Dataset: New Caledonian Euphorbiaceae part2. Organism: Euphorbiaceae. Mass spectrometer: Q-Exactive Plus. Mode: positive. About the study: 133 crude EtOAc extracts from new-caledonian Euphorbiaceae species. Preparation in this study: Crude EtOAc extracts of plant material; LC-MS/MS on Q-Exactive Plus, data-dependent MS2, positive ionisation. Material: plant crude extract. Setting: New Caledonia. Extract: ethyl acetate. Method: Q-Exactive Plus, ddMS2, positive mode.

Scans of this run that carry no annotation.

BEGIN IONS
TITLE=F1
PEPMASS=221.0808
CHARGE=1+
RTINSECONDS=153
193.086 266
179.070 46
165.091 404
161.060 326
153.054 52
151.075 301
150.068 57
147.080 83
137.096 126
137.060 251
133.065 348
125.023 999
123.081 107
119.049 86
117.070 72
115.054 74
111.044 70
109.065 51
105.070 437
95.050 101
93.070 52
91.055 130
81.034 73
79.055 63
69.034 65
67.055 67
55.019 524
53.039 57
END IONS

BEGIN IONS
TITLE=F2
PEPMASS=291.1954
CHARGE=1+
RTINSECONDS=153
291.196 764
273.186 370
161.096 321
149.096 802
147.117 382
147.080 455
145.101 600
135.081 887
131.086 409
123.117 259
123.081 363
121.101 357
121.065 610
119.086 731
109.065 723
107.086 494
105.070 579
95.086 460
93.070 455
91.055 303
81.070 999
81.034 317
79.055 491
69.070 288
69.034 317
67.055 431
57.034 306
55.055 291
END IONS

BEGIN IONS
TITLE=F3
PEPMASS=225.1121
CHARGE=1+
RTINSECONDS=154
225.112 152
210.088 121
195.101 36
194.094 62
193.086 335
192.078 110
183.102 80
182.093 48
181.086 75
179.070 64
176.083 75
168.078 271
167.070 408
166.094 30
166.008 31
165.091 540
165.007 171
163.074 38
162.067 205
153.055 55
152.079 66
151.075 999
150.067 81
137.012 53
135.080 54
123.080 30
121.065 40
91.055 33
END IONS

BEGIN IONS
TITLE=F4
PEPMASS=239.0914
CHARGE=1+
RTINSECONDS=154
221.081 443
197.080 29
194.089 95
193.086 999
193.048 53
179.070 111
177.091 35
165.091 513
161.060 322
153.054 38
151.075 230
147.081 53
137.096 112
137.060 125
133.065 161
125.023 511
123.044 36
105.070 153
95.086 44
95.049 57
91.055 40
89.060 52
81.070 51
81.034 42
69.070 43
67.055 34
55.935 41
55.019 617
END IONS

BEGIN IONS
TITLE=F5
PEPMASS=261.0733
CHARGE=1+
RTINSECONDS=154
261.073 432
237.074 67
232.896 66
229.946 81
219.102 675
201.091 999
193.971 61
192.962 352
189.092 411
187.826 58
186.068 79
174.066 71
169.065 109
159.080 93
105.070 63
65.932 51
END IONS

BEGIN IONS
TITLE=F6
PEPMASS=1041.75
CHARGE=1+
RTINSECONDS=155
1041.747 999
1040.745 877
END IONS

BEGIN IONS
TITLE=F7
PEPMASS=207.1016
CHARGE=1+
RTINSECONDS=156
207.101 790
192.078 142
177.088 99
177.055 96
176.083 999
175.075 58
174.067 21
163.075 33
162.067 28
161.060 87
151.075 40
147.080 29
133.065 29
END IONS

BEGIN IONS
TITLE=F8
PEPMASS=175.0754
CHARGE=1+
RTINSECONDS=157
175.075 511
161.060 185
160.052 160
148.084 46
147.080 999
145.065 57
135.080 40
133.065 55
132.057 228
129.070 31
119.086 114
117.070 205
115.054 97
107.049 94
92.058 21
91.055 632
END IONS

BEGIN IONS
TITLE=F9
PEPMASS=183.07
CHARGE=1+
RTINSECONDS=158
175.075 22
167.070 42
165.066 48
156.074 29
155.974 56
155.070 726
150.951 23
149.055 103
141.054 27
140.047 214
137.060 39
124.052 176
123.044 999
114.948 23
113.964 70
98.976 42
95.050 165
END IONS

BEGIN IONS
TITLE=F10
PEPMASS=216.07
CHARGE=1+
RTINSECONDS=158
216.071 241
187.112 22
175.075 22
173.096 33
173.082 21
157.011 999
148.112 74
139.000 79
111.044 22
95.086 21
61.011 118
END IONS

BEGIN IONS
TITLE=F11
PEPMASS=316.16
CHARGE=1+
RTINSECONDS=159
316.162 465
272.172 354
271.169 999
254.162 33
253.158 111
227.143 23
211.112 50
199.112 21
197.096 48
185.096 34
171.080 77
169.101 27
156.089 55
155.086 255
95.086 42
69.070 34
END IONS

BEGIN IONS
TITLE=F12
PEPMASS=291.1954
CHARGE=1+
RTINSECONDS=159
291.195 889
273.184 455
161.096 391
157.101 223
149.096 595
147.080 419
145.101 403
143.085 243
135.080 999
133.101 249
131.086 452
129.070 251
121.101 309
119.086 530
117.070 285
109.065 536
107.086 522
105.070 445
95.086 353
93.070 591
91.055 380
83.086 244
81.070 722
79.055 380
69.070 223
67.055 417
57.034 502
55.055 338
END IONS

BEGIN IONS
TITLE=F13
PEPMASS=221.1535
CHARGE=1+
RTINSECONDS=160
221.154 185
203.143 115
190.063 46
185.132 158
175.148 97
175.075 54
174.985 103
161.132 266
161.096 55
159.117 49
143.086 56
135.081 59
133.101 79
123.080 48
121.101 272
121.065 57
119.086 343
107.086 231
105.070 76
95.086 135
95.049 47
94.074 45
93.070 999
91.054 185
81.070 131
79.055 331
69.070 63
67.055 229
END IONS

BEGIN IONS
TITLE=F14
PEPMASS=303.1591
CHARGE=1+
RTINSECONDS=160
303.159 362
285.147 263
273.148 107
267.139 269
257.152 57
255.136 172
252.113 34
243.138 94
243.101 35
239.143 109
239.107 34
227.106 55
225.128 59
215.107 36
213.126 38
201.091 999
199.112 41
189.091 190
187.076 55
175.075 260
173.096 102
161.096 93
161.059 50
159.080 39
114.092 90
65.992 88
62.019 38
55.935 38
END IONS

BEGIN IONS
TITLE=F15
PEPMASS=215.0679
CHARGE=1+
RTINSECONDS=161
215.068 999
203.085 383
197.133 572
175.076 327
171.116 399
159.116 340
159.081 335
154.978 337
121.028 442
97.008 298
95.086 591
56.965 339
55.935 246
55.055 379
END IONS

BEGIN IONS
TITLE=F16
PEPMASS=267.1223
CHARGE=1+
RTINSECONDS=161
250.115 21
249.112 306
245.047 225
243.031 59
227.036 23
226.115 61
225.112 748
221.117 238
218.094 53
211.092 64
210.089 999
207.102 153
195.102 39
194.092 38
193.086 364
192.078 85
190.099 68
181.086 146
176.083 174
168.078 61
167.070 365
165.091 177
162.068 77
161.060 40
151.075 312
144.947 35
133.065 22
65.051 31
END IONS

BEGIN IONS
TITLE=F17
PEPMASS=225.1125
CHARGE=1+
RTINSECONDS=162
225.112 141
210.089 223
207.100 49
195.101 89
194.093 55
193.086 416
192.078 126
183.101 56
182.092 53
181.086 367
176.084 66
168.078 271
167.070 640
166.095 43
165.091 728
165.007 177
162.068 278
153.055 58
152.079 58
151.075 999
150.068 101
137.060 60
137.012 69
135.081 59
133.065 86
121.065 56
105.070 53
93.070 53
END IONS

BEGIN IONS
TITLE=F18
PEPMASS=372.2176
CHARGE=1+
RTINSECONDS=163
372.217 999
354.207 49
313.200 84
312.196 967
294.956 45
294.185 183
226.123 131
114.092 49
END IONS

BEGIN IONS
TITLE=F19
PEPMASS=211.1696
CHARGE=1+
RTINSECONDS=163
205.928 92
187.915 155
175.149 202
167.070 179
151.076 157
147.117 114
135.117 287
133.101 187
125.096 124
123.117 86
121.102 92
119.086 194
109.102 91
107.086 999
105.070 427
99.081 93
95.086 165
95.050 199
93.070 139
91.055 184
83.086 169
83.050 207
81.071 304
81.034 442
79.055 175
71.050 475
67.055 135
55.055 117
END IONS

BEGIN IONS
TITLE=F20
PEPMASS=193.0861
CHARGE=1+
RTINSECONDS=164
193.086 159
176.078 69
175.075 999
147.080 237
133.101 43
133.065 31
119.086 30
107.960 25
107.086 81
105.070 38
91.055 36
81.034 33
61.011 24
END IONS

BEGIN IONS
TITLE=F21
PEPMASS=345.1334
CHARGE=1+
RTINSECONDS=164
268.104 29
267.102 483
255.102 77
253.085 24
239.105 40
226.094 64
225.091 999
213.091 141
211.075 75
207.080 184
197.095 28
114.091 116
98.096 21
60.045 21
END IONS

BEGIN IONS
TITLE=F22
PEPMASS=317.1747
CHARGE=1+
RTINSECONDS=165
317.174 999
299.164 75
281.153 140
271.169 102
253.158 653
229.086 65
213.127 75
211.111 177
199.111 166
197.096 115
191.106 138
185.096 156
173.096 113
171.080 88
163.075 63
159.081 71
147.117 87
147.080 175
145.101 369
135.080 78
135.044 76
121.101 152
121.065 284
119.086 243
109.101 133
107.086 90
105.070 75
95.086 124
END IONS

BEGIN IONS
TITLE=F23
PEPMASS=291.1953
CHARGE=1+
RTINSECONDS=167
291.195 901
273.184 310
249.112 255
161.096 296
149.096 692
147.116 311
147.080 490
145.101 421
143.085 288
135.081 710
133.101 246
131.085 384
123.080 375
121.101 340
121.065 484
119.085 702
109.065 426
107.086 450
107.049 247
105.070 497
95.086 448
93.070 632
91.054 393
81.070 999
79.055 547
69.070 392
67.055 353
55.055 320
END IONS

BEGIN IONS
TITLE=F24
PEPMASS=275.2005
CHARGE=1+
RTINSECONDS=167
275.200 944
257.189 119
173.131 98
163.111 78
161.132 199
159.117 189
149.096 112
147.117 821
145.101 298
133.101 999
131.085 223
121.101 100
121.065 73
119.086 795
117.070 102
109.101 99
107.086 267
105.070 848
95.086 258
93.070 190
91.055 382
83.086 140
81.070 280
79.055 158
79.022 79
69.070 183
67.055 184
55.055 167
END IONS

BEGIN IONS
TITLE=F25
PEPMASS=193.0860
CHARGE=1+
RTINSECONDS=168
193.086 224
188.924 48
176.079 66
175.111 36
175.075 999
147.117 47
147.080 350
135.043 44
133.101 79
133.065 52
119.085 38
107.960 57
105.070 58
95.049 36
93.070 30
91.054 54
81.070 21
81.034 71
61.011 41
END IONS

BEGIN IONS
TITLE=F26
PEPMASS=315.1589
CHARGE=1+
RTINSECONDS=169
315.159 999
272.172 24
271.169 291
269.153 67
253.158 136
251.143 43
227.143 81
225.127 49
211.112 63
211.076 39
199.111 42
197.096 23
185.096 81
179.107 18
173.096 71
171.080 80
161.096 48
159.080 42
155.085 18
147.080 43
143.085 20
135.080 41
121.065 77
119.086 80
107.086 42
95.086 21
82.037 21
81.034 50
END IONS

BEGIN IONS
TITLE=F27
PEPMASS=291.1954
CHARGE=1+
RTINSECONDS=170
291.194 999
273.184 458
161.096 292
159.116 276
157.101 342
149.096 431
147.080 516
145.101 544
135.080 839
131.086 494
125.096 303
121.101 324
121.065 429
119.085 575
109.065 690
107.086 523
107.049 262
105.070 413
97.101 257
95.086 290
93.070 568
91.055 361
83.086 254
81.070 766
79.055 400
67.055 277
57.034 401
55.055 349
END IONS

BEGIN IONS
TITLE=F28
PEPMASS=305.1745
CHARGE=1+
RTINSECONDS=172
305.173 153
287.164 36
269.153 112
259.134 27
246.939 67
229.122 84
228.928 41
227.106 78
213.091 67
209.095 33
204.110 79
203.107 999
201.090 125
191.106 115
189.091 164
187.075 141
185.096 34
177.091 301
175.075 74
171.081 72
163.075 257
161.060 34
151.075 32
151.039 57
145.065 41
137.060 126
131.049 28
97.065 103
END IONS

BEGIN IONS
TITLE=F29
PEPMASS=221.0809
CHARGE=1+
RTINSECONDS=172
221.081 722
206.057 524
193.086 657
192.038 52
191.068 153
191.034 564
190.062 999
189.053 85
178.062 438
177.054 91
176.046 85
175.039 122
174.985 115
163.075 97
163.039 222
162.067 325
161.132 65
161.060 88
147.044 179
133.065 53
119.086 61
107.086 67
95.086 54
93.070 153
91.055 65
79.055 66
65.029 93
62.019 50
END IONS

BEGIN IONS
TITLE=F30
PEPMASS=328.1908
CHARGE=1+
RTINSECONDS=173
328.189 32
311.188 27
297.167 112
296.164 999
294.185 56
269.135 20
268.133 250
256.134 20
252.138 52
238.122 87
END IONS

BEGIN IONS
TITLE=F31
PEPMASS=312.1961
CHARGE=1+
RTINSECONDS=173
312.195 999
295.188 29
294.185 217
238.123 8
228.138 40
227.130 99
226.122 16
224.927 8
224.138 8
212.107 59
146.128 6
114.092 8
68.974 6
67.055 10
62.976 6
END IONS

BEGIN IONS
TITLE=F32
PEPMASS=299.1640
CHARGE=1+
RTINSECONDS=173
299.164 204
282.157 104
281.153 999
253.159 25
239.143 43
237.127 22
235.149 21
225.091 55
213.091 43
197.096 100
185.096 26
171.080 35
169.101 32
155.085 24
137.096 37
135.044 25
123.081 23
121.065 49
111.080 39
95.086 23
93.070 20
81.070 20
END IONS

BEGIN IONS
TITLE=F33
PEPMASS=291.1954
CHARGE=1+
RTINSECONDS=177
291.195 926
273.185 810
189.091 240
161.096 260
157.101 229
149.096 367
147.080 752
145.101 732
135.080 999
133.101 246
131.086 463
125.096 230
121.101 295
119.086 792
117.070 342
109.065 516
107.086 414
105.070 343
97.101 290
95.086 343
93.070 452
91.055 284
83.086 231
81.070 549
79.055 317
67.055 387
57.034 231
55.055 260
END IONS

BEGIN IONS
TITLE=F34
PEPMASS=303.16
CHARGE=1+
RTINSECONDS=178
303.158 375
285.184 102
285.149 115
267.138 332
257.153 227
255.138 105
243.103 92
239.143 999
239.107 91
225.128 195
225.091 110
223.112 189
215.106 92
213.127 111
209.096 114
201.091 94
199.112 198
197.096 301
187.075 259
175.076 94
173.096 213
171.080 249
161.096 402
159.081 218
147.080 101
121.065 210
105.070 95
62.019 99
END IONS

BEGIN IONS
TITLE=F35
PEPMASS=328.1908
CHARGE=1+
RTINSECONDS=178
328.189 30
310.179 70
296.163 21
270.149 128
242.149 89
241.146 864
240.138 79
227.127 114
226.122 999
213.115 73
212.107 49
END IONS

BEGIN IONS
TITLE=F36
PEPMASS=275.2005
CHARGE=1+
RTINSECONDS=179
275.200 999
257.190 143
173.132 95
163.112 83
161.132 149
159.116 204
157.101 97
149.096 103
147.117 730
145.101 294
133.101 908
131.085 290
121.101 170
121.065 111
119.086 618
109.065 104
107.086 271
105.070 788
95.086 262
93.070 298
91.055 340
83.086 164
83.049 83
81.070 286
79.055 166
69.070 170
67.055 209
55.055 186
END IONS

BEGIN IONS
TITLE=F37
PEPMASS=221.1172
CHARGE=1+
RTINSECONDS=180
221.117 124
203.106 62
175.112 144
165.055 78
157.101 74
155.070 393
147.117 112
139.075 142
137.060 601
133.101 71
121.065 48
119.086 82
119.049 42
111.081 58
109.065 135
107.086 89
105.070 74
95.086 42
95.049 141
93.070 137
91.055 156
83.050 228
81.070 160
79.055 52
69.070 85
69.034 66
67.055 43
55.055 999
END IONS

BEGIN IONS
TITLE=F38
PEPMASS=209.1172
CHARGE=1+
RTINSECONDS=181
203.938 184
163.112 475
145.101 614
135.117 752
121.101 223
121.065 170
119.086 197
117.070 253
109.102 86
107.086 726
107.049 235
105.070 142
99.044 118
97.065 89
97.029 84
95.086 999
95.049 161
93.070 908
91.055 129
83.086 239
83.050 91
81.070 490
79.055 606
71.050 92
69.071 210
67.055 340
55.055 268
55.019 146
END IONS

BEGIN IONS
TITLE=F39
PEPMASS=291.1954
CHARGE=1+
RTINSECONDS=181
291.195 999
273.186 314
161.096 277
157.101 168
149.096 474
147.080 253
145.101 356
143.085 154
135.081 475
131.085 272
121.101 225
121.065 197
119.086 332
117.070 188
109.065 208
107.086 267
107.050 235
105.070 281
97.102 175
95.086 232
93.070 321
91.055 198
81.070 414
79.055 280
69.070 166
67.055 219
57.034 172
55.055 196
END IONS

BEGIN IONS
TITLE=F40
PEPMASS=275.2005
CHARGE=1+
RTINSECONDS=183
275.200 999
257.189 107
189.091 96
173.132 93
161.132 214
159.117 176
157.101 95
147.117 809
145.101 212
135.117 82
133.101 780
131.085 211
123.044 91
121.101 128
119.086 615
117.070 88
109.101 83
107.086 217
105.070 612
95.086 206
93.070 187
91.055 375
83.086 101
81.070 212
79.055 122
69.071 136
67.055 172
55.055 137
END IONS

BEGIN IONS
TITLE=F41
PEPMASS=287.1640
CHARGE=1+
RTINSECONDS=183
287.164 999
269.153 99
263.905 46
241.159 108
240.151 151
231.101 54
227.143 109
227.106 132
227.071 35
202.094 61
201.091 922
199.112 97
195.091 42
189.055 41
187.112 57
185.096 496
175.075 139
173.096 41
171.080 223
169.101 43
159.081 37
147.080 35
143.086 34
135.080 34
121.065 40
99.045 33
81.070 34
69.034 38
END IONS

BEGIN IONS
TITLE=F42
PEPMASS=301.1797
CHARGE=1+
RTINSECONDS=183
301.179 999
284.173 12
283.169 171
283.137 12
271.169 49
269.080 26
241.122 22
241.085 15
217.085 10
199.111 14
185.096 26
177.055 92
171.081 11
162.099 10
161.096 245
155.085 13
149.096 11
149.059 39
133.101 13
121.065 22
119.086 22
109.102 44
107.086 11
97.029 20
95.086 12
69.034 48
67.055 45
62.019 59
END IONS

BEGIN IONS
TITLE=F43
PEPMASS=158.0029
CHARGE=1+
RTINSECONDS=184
153.956 47
146.961 79
135.945 147
128.951 280
125.961 23
125.003 999
117.960 50
117.935 23
116.005 28
115.964 102
114.972 33
107.951 48
106.992 969
97.008 316
90.948 52
88.969 40
78.997 191
74.938 42
72.938 35
55.935 235
END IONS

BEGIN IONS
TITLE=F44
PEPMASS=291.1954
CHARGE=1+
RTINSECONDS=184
291.194 999
273.184 357
161.096 285
159.117 186
149.096 636
147.080 330
145.101 290
135.080 679
133.101 236
131.086 264
121.065 281
119.086 391
117.070 208
109.065 233
107.086 325
107.049 537
105.070 320
95.086 333
93.070 372
91.055 246
83.086 222
83.050 228
81.070 495
79.055 282
69.070 209
67.055 284
57.034 276
55.055 226
END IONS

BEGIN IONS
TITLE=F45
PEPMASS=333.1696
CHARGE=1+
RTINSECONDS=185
333.167 439
283.133 250
273.148 226
259.133 999
255.137 72
241.122 552
240.114 75
231.138 210
227.143 74
223.112 157
217.122 55
217.085 71
213.127 169
199.112 54
185.097 82
175.075 70
171.117 74
171.080 78
161.096 54
159.081 174
133.065 69
131.085 53
119.086 65
111.080 77
97.065 177
81.070 74
69.070 67
67.055 54
END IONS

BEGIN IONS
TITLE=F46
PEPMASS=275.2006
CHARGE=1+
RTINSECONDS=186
275.200 999
257.190 82
193.122 105
173.132 123
171.080 256
165.127 99
161.132 276
159.117 182
157.102 75
147.117 633
145.101 202
133.101 746
131.085 156
121.101 150
119.086 498
117.070 90
109.101 105
107.086 225
105.070 604
95.086 196
93.070 181
91.055 329
83.086 120
81.070 228
79.055 134
69.070 149
67.055 146
55.055 155
END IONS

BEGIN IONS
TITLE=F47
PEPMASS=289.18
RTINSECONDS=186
289.179 999
271.169 81
253.158 183
235.148 81
211.148 70
211.111 285
197.096 80
185.096 406
183.117 89
177.091 42
173.096 72
169.101 186
161.096 113
159.080 503
157.101 66
147.080 100
145.101 82
145.064 88
143.086 63
135.081 106
131.086 72
119.086 157
105.070 87
95.086 79
93.070 85
81.070 113
67.055 77
57.034 101
END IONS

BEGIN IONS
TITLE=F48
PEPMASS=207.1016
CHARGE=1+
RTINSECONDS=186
207.101 202
190.094 81
189.091 999
184.969 20
174.067 21
162.099 26
161.096 361
105.070 24
END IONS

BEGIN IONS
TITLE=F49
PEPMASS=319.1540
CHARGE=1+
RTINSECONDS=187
319.154 300
301.143 112
277.142 97
274.151 97
273.148 999
259.132 288
255.138 227
245.153 130
241.122 188
231.138 218
227.143 199
217.122 80
213.127 238
209.132 73
199.111 101
189.091 137
185.133 106
181.049 182
171.117 114
171.081 72
159.081 73
137.059 77
121.065 84
119.086 85
109.101 122
107.086 88
97.065 75
93.070 83
END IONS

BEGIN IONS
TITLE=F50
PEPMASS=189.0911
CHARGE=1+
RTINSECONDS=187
189.091 469
174.067 245
162.100 69
161.096 999
159.080 37
147.081 66
146.073 319
145.065 32
144.947 36
143.085 44
133.101 75
133.065 39
131.086 151
130.078 23
129.070 64
128.062 37
121.065 67
119.086 31
119.050 50
107.049 41
105.070 323
95.086 22
91.055 157
79.022 24
END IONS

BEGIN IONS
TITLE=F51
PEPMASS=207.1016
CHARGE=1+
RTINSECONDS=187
207.101 176
190.094 289
189.091 999
184.969 28
174.067 27
162.099 93
161.096 396
146.073 21
105.070 29
END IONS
